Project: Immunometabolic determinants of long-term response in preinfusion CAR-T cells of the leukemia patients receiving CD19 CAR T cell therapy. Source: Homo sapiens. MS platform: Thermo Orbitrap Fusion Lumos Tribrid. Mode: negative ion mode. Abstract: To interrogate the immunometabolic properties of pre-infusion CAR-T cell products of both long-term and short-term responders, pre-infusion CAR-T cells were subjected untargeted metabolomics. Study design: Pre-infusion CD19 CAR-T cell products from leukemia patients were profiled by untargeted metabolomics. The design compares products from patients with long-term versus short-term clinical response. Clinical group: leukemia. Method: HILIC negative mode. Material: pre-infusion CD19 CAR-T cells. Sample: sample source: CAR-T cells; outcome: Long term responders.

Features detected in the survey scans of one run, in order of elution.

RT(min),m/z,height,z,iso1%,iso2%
2.63,201.6843,1.0e5,-,-,-
2.63,112.9893,1.4e5,-,-,-
2.64,94.9806,2.7e5,-,-,-
2.64,112.9896,2.2e5,-,-,-
2.64,288.0090,1.4e5,-,-,-
2.64,288.0130,1.2e5,-,-,-
2.64,112.9822,9.6e4,-,-,-
2.64,135.9500,7.5e4,-,-,-
2.64,158.9464,7.3e4,-,-,-
2.64,85.0059,5.4e4,-,-,-
2.64,158.9443,5.2e4,-,-,-
2.64,85.0066,4.9e4,-,-,-
2.64,116.9253,4.2e4,-,-,-
2.64,178.8443,3.3e4,-,-,-
2.65,121.0295,3.2e5,-,-,-
2.65,85.9996,5.1e4,-,-,-
2.65,186.1135,5.0e4,-,-,-
2.67,112.9991,2.6e5,-,-,-
2.67,178.2921,3.8e4,-,-,-
2.67,171.8475,3.3e4,-,-,-
2.69,353.0490,1.1e5,-,-,-
2.69,180.8420,4.3e4,-,-,-
2.71,116.9342,2.8e5,-,-,-
2.71,167.8515,6.3e4,-,-,-
2.73,121.0139,3.6e4,-,-,-
2.75,112.9991,2.8e5,-,-,-
2.75,165.0192,1.4e5,-,-,-
2.76,202.0372,4.6e4,-,-,-
2.77,201.6872,4.9e4,-,-,-
2.78,169.8496,9.0e4,-,-,-
2.78,272.8831,4.0e4,-,-,-
2.78,235.9536,4.0e4,-,-,-
2.79,202.0580,1.8e5,-,-,-
2.79,202.0250,3.1e4,-,-,-
2.79,116.9342,3.4e5,-,-,-
2.79,135.9507,5.3e4,-,-,-
2.81,93.0094,3.4e5,-,-,-
2.81,288.0236,3.0e4,-,-,-
2.84,116.0099,3.8e4,-,-,-
2.85,112.9891,1.3e5,-,-,-
2.86,202.4757,1.0e5,-,-,-
2.87,102.0278,3.5e4,-,-,-
2.88,112.9820,4.9e4,-,-,-
2.88,213.1130,3.2e4,-,-,-
2.91,112.9894,1.4e5,-,-,-
2.92,121.0295,3.3e5,-,-,-
2.95,202.0581,1.5e5,-,-,-
2.95,201.6816,3.1e4,-,-,-
2.97,201.6857,1.2e5,-,-,-
2.97,113.9942,6.0e4,-,-,-
2.97,202.0424,4.2e4,-,-,-
2.97,139.0640,3.3e4,-,-,-
2.98,87.0087,3.3e5,-,-,-
2.98,116.9343,3.3e5,-,-,-
2.98,114.0197,1.6e5,-,-,-
2.98,202.1278,3.7e4,-,-,-
2.99,158.9446,5.4e4,-,-,-
2.99,85.0066,4.5e4,-,-,-
2.99,89.8136,3.6e4,-,-,-
3.00,178.2916,5.1e4,-,-,-
3.02,112.9890,1.4e5,-,-,-
3.03,149.9866,3.6e4,-,-,-
3.03,202.0549,9.8e4,-,-,-
3.03,156.9985,4.6e4,-,-,-
3.05,112.9891,1.3e5,-,-,-
3.07,215.0145,1.3e5,-,-,-
3.07,113.9942,5.6e4,-,-,-
3.07,140.9862,3.1e4,-,-,-
3.08,116.9343,3.4e5,-,-,-
3.08,94.9806,2.6e5,-,-,-
3.10,112.9991,2.9e5,-,-,-
3.11,93.0094,2.8e5,-,-,-
3.11,202.4726,8.7e4,-,-,-
3.11,202.1088,6.3e4,-,-,-
3.11,113.9942,5.8e4,-,-,-
3.12,116.9343,3.3e5,-,-,-
3.12,121.0295,3.2e5,-,-,-
3.12,202.0581,2.0e5,-,-,-
3.15,112.9826,4.4e4,-,-,-
3.15,85.0064,4.0e4,-,-,-
3.16,112.9892,1.3e5,-,-,-
3.16,135.9501,3.6e4,-,-,-
3.16,135.9480,3.5e4,-,-,-
3.19,112.9991,3.0e5,-,-,-
3.19,116.9343,3.0e5,-,-,-
3.19,202.0448,8.3e4,-,-,-
3.19,202.1126,3.7e4,-,-,-
3.20,137.0356,1.2e5,-,-,-
3.22,121.0295,3.2e5,-,-,-
3.23,201.6819,6.4e4,-,-,-
3.24,113.9941,5.3e4,-,-,-
3.24,278.9871,3.3e4,-,-,-
3.24,305.9867,3.1e4,-,-,-
3.25,116.9343,3.0e5,-,-,-
3.26,202.1194,3.3e4,-,-,-
3.27,94.9806,2.4e5,-,-,-
3.27,215.1289,3.3e4,-,-,-
3.27,115.0400,3.4e5,-,-,-
3.28,112.9892,1.2e5,-,-,-
3.30,202.4746,1.1e5,-,-,-
3.30,202.1024,9.4e4,-,-,-
3.31,112.9897,1.2e5,-,-,-
3.32,122.0840,1.8e5,-,-,-
3.32,202.1133,5.4e4,-,-,-
3.33,214.1444,5.0e4,-,-,-
3.37,202.0368,3.9e4,-,-,-
3.38,93.0094,2.6e5,-,-,-
3.39,243.1793,4.8e4,-,-,-
3.39,202.1121,4.4e4,-,-,-
3.39,89.8136,3.7e4,-,-,-
3.42,121.0295,3.4e5,-,-,-
3.42,201.6817,6.1e4,-,-,-
3.43,113.9942,4.3e4,-,-,-
3.44,115.0400,3.3e5,-,-,-
3.44,202.0612,2.0e5,-,-,-
3.44,202.0491,8.3e4,-,-,-
3.47,135.9504,3.4e4,-,-,-
3.48,243.1599,4.9e4,-,-,-
3.49,87.0087,3.2e5,-,-,-
3.49,117.9287,2.5e5,-,-,-
3.49,113.9942,3.9e4,-,-,-
3.50,300.9679,4.1e4,-,-,-
3.54,116.0254,1.9e5,-,-,-
3.55,121.0295,3.2e5,-,-,-
3.55,171.0775,5.6e4,-,-,-
3.56,116.9344,2.9e5,-,-,-
3.56,117.9286,2.6e5,-,-,-
3.56,237.1088,3.2e4,-,-,-
3.57,198.9547,9.2e4,-,-,-
3.57,258.9208,5.0e4,-,-,-
3.57,277.1839,3.7e4,-,-,-
3.57,333.0027,3.5e4,-,-,-
3.57,135.9490,2.9e4,-,-,-
3.59,202.0644,3.3e5,-,-,-
3.59,265.0747,1.6e5,-,-,-
3.59,133.0506,5.9e4,-,-,-
3.59,113.9942,4.6e4,-,-,-
3.59,138.9408,4.1e4,-,-,-
3.59,229.9693,3.3e4,-,-,-
3.60,202.0557,9.6e4,-,-,-
3.60,215.0512,4.4e4,-,-,-
3.60,291.1997,2.9e4,-,-,-
3.62,163.0400,3.4e4,-,-,-
3.63,92.0586,1.0e5,-,-,-
3.63,127.0765,4.1e4,-,-,-
3.63,186.0774,3.6e4,-,-,-
3.64,336.8986,4.0e4,-,-,-
3.65,165.0467,6.2e4,-,-,-
3.65,276.9315,4.2e4,-,-,-
3.66,137.9912,3.1e4,-,-,-
3.67,115.0400,3.3e5,-,-,-
3.67,180.0300,3.6e4,-,-,-
3.67,251.1482,3.5e4,-,-,-
3.67,202.4726,8.8e4,-,-,-
3.68,121.0295,3.1e5,-,-,-
3.68,217.0117,5.0e4,-,-,-
3.69,115.0400,3.2e5,-,-,-
3.69,125.8999,3.8e4,-,-,-
3.69,79.9573,3.5e4,-,-,-
3.69,259.1186,3.5e4,-,-,-
3.70,257.1393,3.5e4,-,-,-
3.71,94.9806,3.1e5,-,-,-
3.71,138.9875,9.8e4,-,-,-
3.71,97.0658,5.6e4,-,-,-
3.73,202.0931,3.1e5,-,-,-
3.73,202.0570,1.2e5,-,-,-
3.73,112.9896,8.6e4,-,-,-
3.73,202.1056,6.6e4,-,-,-
3.73,281.9834,4.3e4,-,-,-
3.74,268.9422,3.0e4,-,-,-
3.75,126.0560,4.0e4,-,-,-
3.75,339.9273,3.7e4,-,-,-
3.75,175.9810,3.0e4,-,-,-
3.76,475.9655,3.3e4,-,-,-
3.78,202.0611,1.9e5,-,-,-
3.78,202.1222,3.7e4,-,-,-
3.78,271.1186,3.4e4,-,-,-
3.78,351.1116,3.0e4,-,-,-
3.79,187.0611,4.6e4,-,-,-
3.80,112.9991,3.0e5,-,-,-
3.80,85.0066,3.7e4,-,-,-
3.82,202.4749,8.6e4,-,-,-
3.82,243.0063,4.6e4,-,-,-
3.82,222.1576,3.2e4,-,-,-
3.82,125.8999,3.1e4,-,-,-
3.83,202.0443,8.1e4,-,-,-
3.83,202.1123,5.6e4,-,-,-
3.84,112.9893,8.5e4,-,-,-
3.84,257.9388,6.8e4,-,-,-
3.85,242.1761,2.8e5,-,-,-
3.85,202.0612,2.1e5,-,-,-
3.85,201.6856,1.1e5,-,-,-
3.85,157.0507,9.8e4,-,-,-
3.85,213.1131,3.1e4,-,-,-
3.85,202.0899,3.4e5,-,-,-
3.89,310.1407,4.1e4,-,-,-
3.89,224.0929,3.7e4,-,-,-
3.90,115.0400,3.0e5,-,-,-
3.90,267.9341,4.0e4,-,-,-
3.90,295.0851,3.2e4,-,-,-
